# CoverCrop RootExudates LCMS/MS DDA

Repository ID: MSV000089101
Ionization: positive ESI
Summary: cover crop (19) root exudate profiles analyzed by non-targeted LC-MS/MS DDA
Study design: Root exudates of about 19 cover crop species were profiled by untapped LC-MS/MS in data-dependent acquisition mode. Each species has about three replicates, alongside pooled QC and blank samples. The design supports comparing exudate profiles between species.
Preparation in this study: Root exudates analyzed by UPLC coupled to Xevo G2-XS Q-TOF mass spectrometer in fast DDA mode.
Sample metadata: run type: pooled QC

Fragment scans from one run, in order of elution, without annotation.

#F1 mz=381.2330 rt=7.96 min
	351.696	582
	348.259	418
	342.128	448
	322.290	1000
	299.136	672
	265.091	433
	245.108	448
	241.095	448
	203.044	403
	179.087	433
	149.030	403
	135.065	612
	117.074	642
	72.078	463

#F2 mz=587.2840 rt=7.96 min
	558.291	617
	547.203	548
	546.287	685
	519.273	534
	459.702	671
	427.211	521
	403.735	630
	390.103	562
	383.238	548
	319.658	781
	255.108	918
	171.120	1000
	149.027	918
	133.091	521

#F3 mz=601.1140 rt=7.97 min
	435.104	58
	413.125	48
	230.051	71
	229.048	1000
	207.066	245
	171.006	37
	149.023	53

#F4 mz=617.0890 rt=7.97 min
	609.856	555
	586.252	394
	533.285	443
	491.324	443
	476.308	410
	462.300	419
	427.226	402
	425.269	499
	395.194	394
	245.043	1000
	229.053	394
	207.066	555
	149.018	443
	105.073	451

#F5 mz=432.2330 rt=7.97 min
	415.229	134
	391.209	185
	350.142	136
	297.165	155
	269.190	202
	269.174	246
	268.132	188
	265.147	1000
	237.146	453
	233.126	252
	233.115	194
	205.123	542
	181.139	183
	177.128	115

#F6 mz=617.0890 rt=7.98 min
	600.246	441
	599.123	321
	573.411	339
	561.321	244
	500.344	268
	469.297	244
	453.128	244
	411.111	256
	317.223	256
	245.044	570
	245.032	725
	245.021	274
	223.057	250
	207.070	1000

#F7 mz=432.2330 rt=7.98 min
	414.227	223
	297.183	132
	281.150	100
	273.230	164
	269.190	170
	265.158	297
	265.142	1000
	237.154	245
	233.116	98
	219.186	98
	216.122	111
	205.124	539
	205.115	232
	177.133	170

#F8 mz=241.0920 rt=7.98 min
	241.089	612
	227.087	349
	212.126	372
	200.109	799
	186.088	364
	185.130	287
	167.073	310
	156.088	279
	155.092	295
	143.089	1000
	109.107	388
	105.067	341
	91.054	318
	81.986	287

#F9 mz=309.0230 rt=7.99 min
	267.211	491
	265.093	709
	264.177	782
	240.126	800
	221.110	836
	203.121	618
	175.120	673
	162.125	1000
	149.132	545
	144.091	527
	137.066	527
	119.085	509
	107.081	800
	77.041	491

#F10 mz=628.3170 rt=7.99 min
	457.259	223
	457.234	254
	413.129	470
	356.094	202
	256.167	661
	256.156	726
	207.064	1000
	180.111	486
	180.101	325
	150.034	230
	149.021	379
	116.041	274
	99.087	195
	89.062	282

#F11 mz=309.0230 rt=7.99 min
	291.197	508
	279.114	460
	226.133	587
	203.110	746
	201.078	397
	187.090	651
	161.142	524
	157.099	1000
	131.084	932
	119.082	603
	107.050	413
	106.079	476
	105.073	683
	91.057	508

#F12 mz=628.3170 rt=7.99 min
	610.392	405
	597.342	653
	579.474	463
	442.240	735
	413.126	1000
	412.226	413
	297.133	421
	256.171	545
	256.156	912
	207.068	843
	175.138	558
	149.025	570
	125.099	438
	117.089	397

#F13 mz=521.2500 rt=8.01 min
	512.249	628
	481.289	416
	481.249	740
	463.165	531
	463.148	675
	421.763	729
	415.119	510
	348.188	541
	348.147	469
	341.150	490
	325.117	1000
	306.133	479
	272.144	531
	168.048	437

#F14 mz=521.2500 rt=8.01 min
	493.304	603
	492.251	1000
	459.324	408
	459.107	768
	379.234	379
	376.187	399
	299.711	428
	293.166	408
	289.195	428
	283.150	652
	279.138	496
	265.112	541
	207.069	453
	175.112	370

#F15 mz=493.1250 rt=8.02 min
	409.201	83
	287.094	163
	265.109	690
	248.098	191
	247.106	290
	247.096	1000
	217.980	147
	209.117	88
	208.069	74
	207.064	97
	189.056	237
	149.030	100
	149.022	343
	149.012	79

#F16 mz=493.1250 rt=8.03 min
	435.115	91
	396.252	124
	324.146	115
	287.086	241
	266.109	116
	265.110	473
	248.102	125
	247.098	1000
	207.070	120
	207.061	108
	189.054	175
	189.027	98
	161.055	91
	149.023	231

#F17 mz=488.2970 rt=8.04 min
	445.328	76
	415.150	56
	344.177	79
	340.161	123
	317.137	59
	316.125	56
	265.148	95
	265.108	73
	215.140	53
	207.060	49
	207.049	60
	205.133	74
	160.120	49
	100.113	1000

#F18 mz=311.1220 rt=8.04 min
	233.118	155
	225.085	174
	205.125	941
	187.113	191
	177.144	189
	177.128	1000
	159.117	307
	149.145	118
	149.134	148
	149.097	400
	135.079	179
	131.097	150
	121.103	264
	107.087	187

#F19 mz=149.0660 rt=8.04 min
	133.066	107
	131.090	116
	128.065	92
	122.029	86
	119.085	226
	116.059	151
	115.055	209
	106.077	98
	105.071	300
	103.061	299
	91.053	1000
	77.044	118
	77.038	78
	65.037	102

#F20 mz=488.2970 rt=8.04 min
	470.197	129
	449.231	110
	415.142	115
	385.235	146
	340.168	203
	321.951	85
	321.257	81
	267.149	86
	247.069	93
	243.033	110
	178.128	76
	161.120	98
	100.112	1000
	83.084	115

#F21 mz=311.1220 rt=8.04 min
	205.123	262
	187.113	184
	177.138	289
	177.128	1000
	159.118	273
	149.134	169
	149.105	154
	149.097	174
	147.121	132
	135.080	553
	133.102	129
	121.100	398
	121.066	174
	107.083	146

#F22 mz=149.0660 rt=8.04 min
	133.065	218
	121.069	99
	119.091	237
	119.086	111
	116.063	127
	116.053	107
	115.054	107
	107.060	113
	105.072	477
	105.067	180
	103.057	393
	93.063	107
	91.056	1000
	77.038	560

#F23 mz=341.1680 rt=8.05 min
	324.204	68
	301.078	93
	283.024	114
	255.133	73
	240.160	84
	159.019	70
	157.016	94
	148.058	199
	139.004	1000
	127.010	147
	121.034	82
	116.054	108
	111.012	119
	107.053	65

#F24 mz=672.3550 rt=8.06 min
	655.369	468
	490.214	766
	487.237	458
	447.191	511
	413.136	394
	413.120	500
	409.199	425
	399.714	425
	367.737	744
	356.166	883
	311.102	415
	265.120	447
	229.061	489
	117.093	1000

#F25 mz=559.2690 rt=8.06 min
	541.281	664
	520.166	323
	515.307	354
	411.267	292
	394.270	1000
	393.268	785
	393.250	482
	278.154	367
	229.057	460
	229.047	409
	175.142	311
	117.096	423
	105.036	329
	103.041	485

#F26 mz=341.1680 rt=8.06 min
	282.222	97
	258.152	87
	252.145	92
	249.129	85
	245.075	119
	221.155	119
	189.099	126
	157.009	97
	151.069	111
	140.003	92
	139.007	1000
	139.000	475
	127.005	111
	111.003	167

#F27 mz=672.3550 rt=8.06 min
	655.372	606
	633.094	585
	591.299	500
	527.232	500
	513.280	479
	492.780	596
	450.753	638
	386.085	638
	305.187	436
	265.114	596
	183.115	521
	165.082	628
	117.101	1000
	117.090	947

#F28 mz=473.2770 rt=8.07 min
	413.150	27
	336.310	45
	335.313	123
	335.300	73
	313.317	22
	305.114	22
	269.276	65
	269.263	66
	268.266	1000
	207.054	48
	206.045	774
	188.036	25

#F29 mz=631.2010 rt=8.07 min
	473.243	166
	465.229	318
	451.686	166
	416.132	235
	385.170	376
	376.901	159
	353.180	696
	353.164	255
	266.109	267
	265.117	1000
	265.105	868
	207.065	625
	161.059	156
	149.025	556

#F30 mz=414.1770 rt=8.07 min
	399.234	351
	378.303	393
	356.238	500
	298.040	393
	271.184	330
	200.865	1000
	194.087	489
	190.060	319
	150.065	436
	145.101	425
	131.086	351
	119.086	598
	117.073	330
	75.049	808

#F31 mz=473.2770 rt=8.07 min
	336.310	45
	335.307	190
	269.267	148
	268.264	1000
	207.048	54
	206.047	730
	188.038	27

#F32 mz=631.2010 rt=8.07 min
	614.241	93
	557.291	93
	453.240	93
	403.103	107
	367.204	99
	367.135	104
	353.185	145
	337.234	215
	337.193	169
	283.182	91
	265.107	1000
	207.067	685
	149.021	166
	112.119	95

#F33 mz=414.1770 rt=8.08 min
	397.211	233
	378.267	313
	327.174	1000
	298.045	631
	279.176	240
	221.135	520
	201.094	320
	182.157	213
	178.993	247
	175.122	220
	149.025	273
	122.067	220
	119.083	253
	97.065	280

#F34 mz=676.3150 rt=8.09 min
	676.317	1000
	509.677	136
	485.264	110
	471.169	138
	465.308	165
	451.256	121
	413.125	134
	399.195	112
	295.231	108
	265.131	134
	226.226	148
	207.057	114
	192.163	108
	157.103	131

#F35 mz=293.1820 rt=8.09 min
	279.116	551
	260.123	468
	203.063	384
	170.077	363
	133.066	684
	131.089	589
	119.087	698
	115.054	649
	107.083	433
	105.076	839
	105.068	1000
	93.076	621
	93.067	506
	91.054	859

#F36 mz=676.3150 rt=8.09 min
	640.085	309
	554.977	447
	548.805	513
	472.261	822
	471.170	449
	426.290	434
	413.118	284
	288.095	342
	265.107	1000
	226.222	335
	207.080	303
	207.064	566
	171.072	296
	145.119	276

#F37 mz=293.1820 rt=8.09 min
	265.197	552
	236.143	429
	203.049	724
	161.097	543
	145.103	476
	143.090	419
	137.105	467
	133.104	609
	117.078	708
	109.104	828
	105.070	1000
	95.054	429
	81.073	686
	77.043	467

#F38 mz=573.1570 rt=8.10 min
	556.683	116
	529.287	220
	494.777	126
	454.158	134
	431.139	119
	425.175	141
	425.158	404
	337.653	152
	265.108	177
	230.054	260
	229.048	1000
	207.069	364
	167.120	141
	95.086	114

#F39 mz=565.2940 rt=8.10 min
	543.312	675
	536.282	910
	525.292	585
	478.333	533
	472.291	1000
	424.218	663
	411.300	520
	314.191	675
	314.137	480
	258.197	507
	255.105	468
	235.164	650
	163.117	507
	149.030	624

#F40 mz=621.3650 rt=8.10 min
	604.351	460
	603.297	563
	598.261	402
	540.280	540
	478.962	540
	478.194	747
	427.244	448
	399.180	724
	336.183	506
	302.120	540
	265.130	1000
	207.076	391
	173.083	506
	149.024	460

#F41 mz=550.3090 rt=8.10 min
	513.245	463
	510.296	476
	510.266	463
	493.084	512
	471.265	537
	468.506	524
	468.180	658
	453.074	524
	414.217	476
	395.184	500
	361.178	476
	183.071	927
	172.097	463
	149.025	1000

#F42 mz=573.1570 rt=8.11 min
	564.870	95
	556.288	95
	556.253	105
	532.312	93
	515.215	104
	513.234	88
	458.320	114
	425.175	205
	425.157	325
	385.163	114
	247.098	105
	229.050	1000
	207.068	327
	173.105	81

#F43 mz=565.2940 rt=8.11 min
	565.297	1000
	556.808	48
	536.273	45
	484.136	46
	483.720	49
	459.208	43
	451.109	55
	435.939	41
	435.246	48
	421.314	42
	391.335	45
	256.159	102
	166.103	62
	133.093	46

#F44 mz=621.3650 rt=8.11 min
	604.359	811
	575.264	724
	554.187	932
	540.061	759
	531.194	862
	501.212	983
	447.941	655
	375.239	690
	366.223	690
	337.078	1000
	287.233	862
	207.071	775
	187.131	655
	99.083	742

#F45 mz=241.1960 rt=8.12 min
	227.133	365
	226.127	261
	214.133	396
	214.122	1000
	212.108	748
	200.112	731
	200.104	408
	199.103	422
	198.099	513
	186.095	199
	185.122	322
	185.102	222
	159.153	331
	83.087	358

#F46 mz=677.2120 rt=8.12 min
	266.113	118
	265.108	1000
	207.067	154
	149.023	30

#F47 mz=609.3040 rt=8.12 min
	609.300	1000
	600.832	180
	560.310	131
	550.784	157
	537.178	185
	395.091	224
	395.074	189
	265.149	133
	246.153	131
	229.044	305
	207.065	165
	191.127	125
	180.109	170
	149.028	163

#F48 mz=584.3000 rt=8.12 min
	566.416	470
	558.307	1000
	553.340	410
	548.186	410
	511.266	400
	507.081	440
	484.216	490
	455.546	370
	319.168	500
	315.162	360
	265.235	350
	217.105	380
	174.047	380
	111.048	520

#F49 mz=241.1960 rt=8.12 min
	227.131	94
	226.118	51
	214.127	1000
	212.114	136
	209.136	73
	208.108	59
	200.106	435
	196.097	114
	186.091	125
	181.084	199
	172.112	51
	124.057	59
	105.033	73
	95.087	54

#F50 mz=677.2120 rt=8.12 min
	471.168	64
	266.114	121
	265.107	1000
	247.096	22
	208.071	33
	207.075	44
	207.067	160
	149.024	114

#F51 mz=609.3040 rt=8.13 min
	552.265	591
	551.257	582
	529.166	531
	421.334	555
	418.969	627
	380.109	531
	335.222	760
	265.103	483
	230.048	700
	229.149	555
	229.068	929
	229.047	1000
	211.117	555
	149.034	627

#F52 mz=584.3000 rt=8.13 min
	584.300	1000
	575.285	80
	524.340	53
	501.362	72
	495.250	55
	485.179	51
	465.234	54
	447.277	51
	439.730	70
	434.231	50
	413.163	118
	342.176	62
	247.076	67
	119.089	70

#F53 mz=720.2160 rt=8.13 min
	720.224	1000
	680.384	39
	676.326	20
	655.858	24
	642.424	18
	529.302	21
	516.275	27
	497.180	21
	485.270	14
	454.117	19
	363.100	22
	266.108	27
	265.106	27
	236.196	16

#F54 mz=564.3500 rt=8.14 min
	556.297	486
	547.334	486
	536.287	700
	536.268	785
	482.259	671
	466.180	443
	380.244	443
	365.657	971
	337.177	985
	315.224	443
	239.076	743
	207.063	557
	129.076	429
	115.079	1000

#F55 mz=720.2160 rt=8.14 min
	720.226	1000
	716.662	12
	675.169	15
	651.286	13
	626.993	19
	615.561	13
	533.273	13
	529.315	25
	395.193	12
	378.176	13
	268.119	26
	267.111	21
	265.108	22
	149.031	13

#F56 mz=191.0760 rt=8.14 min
	151.051	382
	130.082	214
	129.078	208
	129.069	364
	128.067	351
	119.085	217
	115.061	306
	105.070	1000
	103.059	177
	93.070	323
	91.059	297
	77.042	183
	68.984	210
	66.023	224

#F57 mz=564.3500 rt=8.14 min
	556.299	895
	542.821	537
	523.270	612
	520.363	716
	485.713	492
	452.232	537
	429.924	955
	403.154	522
	345.224	492
	301.228	477
	222.131	463
	215.059	492
	167.072	671
	108.051	1000

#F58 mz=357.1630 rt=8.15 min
	287.180	68
	265.142	67
	219.148	76
	219.103	67
	205.122	861
	191.108	652
	187.116	120
	178.136	109
	177.129	1000
	163.115	435
	159.117	100
	149.133	73
	121.105	90
	119.084	95

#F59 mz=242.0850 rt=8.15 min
	227.133	216
	224.148	222
	214.128	298
	200.112	1000
	200.103	589
	187.096	275
	179.096	204
	143.095	263
	131.086	362
	130.027	251
	125.031	210
	105.036	648
	95.093	239
	79.064	795

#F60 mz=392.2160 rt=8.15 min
	392.221	94
	271.158	130
	235.111	62
	227.127	52
	209.117	82
	165.097	116
	165.088	91
	133.088	66
	121.065	606
	105.071	1000
	93.074	107
	91.054	51
	87.045	49
	79.053	44

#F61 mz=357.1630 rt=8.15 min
	219.140	85
	205.122	988
	201.092	78
	192.109	85
	191.114	211
	191.105	568
	177.128	1000
	164.117	74
	163.113	649
	159.118	78
	149.133	82
	149.096	97
	121.060	74
	119.087	93

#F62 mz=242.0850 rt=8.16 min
	227.140	258
	227.086	227
	215.133	232
	214.122	444
	209.017	263
	201.109	206
	200.104	1000
	186.091	562
	172.079	366
	141.081	232
	133.013	294
	130.069	351
	114.973	170
	65.043	191

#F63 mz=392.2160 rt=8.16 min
	392.216	137
	374.142	104
	351.191	165
	271.162	98
	194.122	94
	165.095	381
	131.076	84
	122.069	86
	121.064	1000
	105.072	964
	103.049	118
	93.073	128
	91.054	98
	89.063	238

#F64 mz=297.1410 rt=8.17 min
	280.133	290
	191.102	1000
	177.132	286
	177.123	403
	163.119	250
	163.112	961
	159.087	223
	146.100	237
	145.101	266
	124.113	271
	121.104	745
	109.110	247
	107.085	303
	83.089	245

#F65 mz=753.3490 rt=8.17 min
	753.357	1000
	735.024	68
	697.700	21
	671.358	18
	627.101	32
	559.367	19
	551.291	23
	539.314	25
	518.318	18
	497.457	26
	437.272	17
	436.258	36
	411.216	19
	270.115	18

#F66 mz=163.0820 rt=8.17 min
	148.091	131
	147.088	254
	147.026	97
	131.060	128
	130.083	63
	120.090	99
	119.085	68
	108.087	59
	107.088	281
	105.072	396
	92.064	56
	91.056	1000
	79.059	179
	77.039	126

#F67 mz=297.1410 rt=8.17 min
	270.196	343
	269.196	604
	211.123	273
	192.117	305
	191.114	845
	163.115	1000
	163.108	443
	152.109	610
	149.100	381
	135.119	337
	131.088	427
	124.112	312
	119.081	324
	110.040	331

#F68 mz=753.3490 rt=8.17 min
	753.358	1000
	735.927	72
	712.854	27
	700.866	29
	682.231	31
	632.073	31
	576.958	27
	555.199	30
	501.202	27
	414.245	53
	351.707	58
	347.184	35
	323.654	64
	297.160	36

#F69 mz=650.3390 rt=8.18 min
	589.180	343
	582.675	539
	560.144	402
	523.263	421
	429.236	323
	341.232	1000
	330.219	480
	271.140	314
	266.115	392
	207.065	883
	199.048	402
	181.125	529
	142.125	323
	133.090	431

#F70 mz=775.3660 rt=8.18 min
	775.371	1000
	758.207	19
	754.425	14
	718.255	14
	717.219	12
	716.878	22
	700.110	14
	653.150	15
	597.412	16
	555.259	18
	553.208	18
	413.126	13
	392.185	17
	391.055	14

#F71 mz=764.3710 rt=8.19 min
	723.794	769
	720.369	538
	611.252	754
	600.934	523
	597.104	1000
	573.324	1000
	562.142	692
	560.334	508
	560.314	892
	560.295	656
	548.336	646
	545.812	692
	529.015	538
	410.101	692

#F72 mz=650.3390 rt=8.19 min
	633.288	381
	633.165	339
	617.335	492
	580.304	322
	528.868	475
	518.250	322
	505.300	458
	301.015	314
	268.135	305
	266.189	568
	254.201	364
	207.071	746
	173.115	322
	156.090	1000

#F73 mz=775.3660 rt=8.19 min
	775.371	1000
	744.309	13
	725.270	13
	717.258	16
	714.261	18
	695.353	17
	652.970	14
	616.387	15
	596.320	13
	577.758	13
	488.260	14
	467.955	19
	305.163	13
	301.193	12

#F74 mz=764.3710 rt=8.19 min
	764.381	1000
	692.801	24
	606.655	20
	575.233	32
	574.327	30
	573.329	31
	551.263	49
	510.878	26
	463.164	24
	439.110	21
	402.204	22
	277.219	29
	238.163	19
	184.081	18

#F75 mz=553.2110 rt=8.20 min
	553.212	1000
	545.414	154
	467.208	277
	467.190	461
	446.223	140
	411.168	140
	381.170	233
	381.153	684
	381.136	201
	346.170	160
	321.165	168
	295.123	273
	281.094	163
	229.054	272

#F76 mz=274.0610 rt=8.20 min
	258.133	181
	146.110	135
	145.101	187
	140.151	140
	140.144	265
	139.138	540
	124.108	141
	117.074	158
	106.069	135
	105.073	161
	96.088	245
	96.083	1000
	91.064	172
	70.068	141

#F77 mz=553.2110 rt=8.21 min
	530.273	329
	525.280	362
	467.190	1000
	462.314	349
	415.309	329
	381.167	323
	381.147	514
	346.158	323
	295.118	540
	259.181	836
	229.048	560
	207.067	461
	151.113	329
	100.127	329

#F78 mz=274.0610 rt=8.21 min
	172.126	152
	162.043	114
	160.085	93
	140.143	616
	139.136	1000
	138.130	124
	133.103	93
	133.072	159
	117.070	97
	116.056	112
	105.076	323
	96.083	747
	96.078	542
	91.054	97

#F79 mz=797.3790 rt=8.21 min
	797.385	1000
	780.323	12
	740.379	12
	739.631	27
	551.152	12
	522.232	12
	493.253	15
	478.198	20
	444.092	28
	312.135	15
	265.107	16
	183.161	11
	148.107	16
	131.068	12

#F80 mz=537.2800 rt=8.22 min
	537.273	1000
	519.302	352
	499.232	277
	497.295	249
	496.235	283
	487.210	283
	429.359	266
	361.159	242
	357.250	254
	269.179	289
	265.113	312
	220.148	340
	166.161	237
	112.110	237

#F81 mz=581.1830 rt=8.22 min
	519.317	405
	482.373	712
	403.115	592
	403.097	1000
	395.177	482
	390.152	558
	344.910	416
	299.081	427
	291.089	482
	265.112	832
	256.193	722
	245.161	526
	207.062	449
	112.110	503

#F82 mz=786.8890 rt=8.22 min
	786.894	1000
	769.316	57
	745.344	39
	735.383	51
	727.425	38
	622.343	48
	595.318	39
	583.323	48
	573.821	44
	551.803	41
	448.720	43
	397.194	38
	353.181	42
	103.046	39

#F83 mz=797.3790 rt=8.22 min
	797.382	1000
	745.428	16
	742.801	23
	712.194	17
	699.269	20
	667.298	29
	643.338	16
	632.667	16
	609.313	27
	563.177	18
	435.735	22
	302.184	45
	189.104	21
	172.114	27

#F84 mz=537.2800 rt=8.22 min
	497.320	1000
	465.230	723
	439.268	494
	423.139	735
	388.152	397
	364.678	482
	345.240	614
	341.210	614
	340.214	975
	316.196	434
	295.196	542
	275.202	494
	239.136	482
	229.158	470

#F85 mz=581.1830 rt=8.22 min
	523.263	488
	462.925	988
	427.241	562
	407.145	962
	385.174	875
	344.008	525
	341.261	550
	331.159	475
	285.150	625
	271.136	775
	270.086	512
	229.042	600
	207.071	1000
	153.060	712

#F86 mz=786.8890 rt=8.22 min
	786.894	1000
	768.309	63
	681.331	95
	677.051	76
	671.804	66
	666.322	90
	638.325	66
	595.325	64
	477.697	61
	331.106	64
	322.264	69
	287.207	122
	265.106	102
	212.142	96

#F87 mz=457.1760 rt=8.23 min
	453.222	661
	439.316	631
	398.317	708
	368.211	892
	358.123	892
	334.144	846
	327.156	692
	265.157	631
	260.107	1000
	207.072	754
	203.136	600
	189.126	615
	161.107	615
	89.058	923

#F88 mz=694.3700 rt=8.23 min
	677.460	315
	677.297	331
	676.721	1000
	598.508	500
	445.204	392
	420.234	292
	388.099	362
	381.207	339
	373.280	554
	369.685	308
	356.169	377
	319.227	323
	215.094	292
	100.110	254

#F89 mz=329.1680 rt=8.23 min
	289.222	94
	201.097	97
	191.109	832
	165.131	151
	164.117	145
	163.113	1000
	149.111	91
	149.098	96
	145.112	125
	145.102	167
	135.116	156
	121.106	91
	119.089	99
	107.087	294

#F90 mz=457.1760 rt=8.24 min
	440.223	637
	432.235	538
	397.166	563
	375.254	975
	375.170	1000
	365.257	550
	333.195	688
	305.134	625
	270.132	738
	266.066	600
	198.943	575
	167.071	650
	147.082	738
	109.102	576

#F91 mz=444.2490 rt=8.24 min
	444.249	1000
	426.273	416
	408.253	328
	403.194	377
	398.292	328
	398.265	816
	351.202	377
	316.186	349
	309.165	432
	235.059	426
	181.041	363
	173.137	740
	142.053	405
	133.105	342
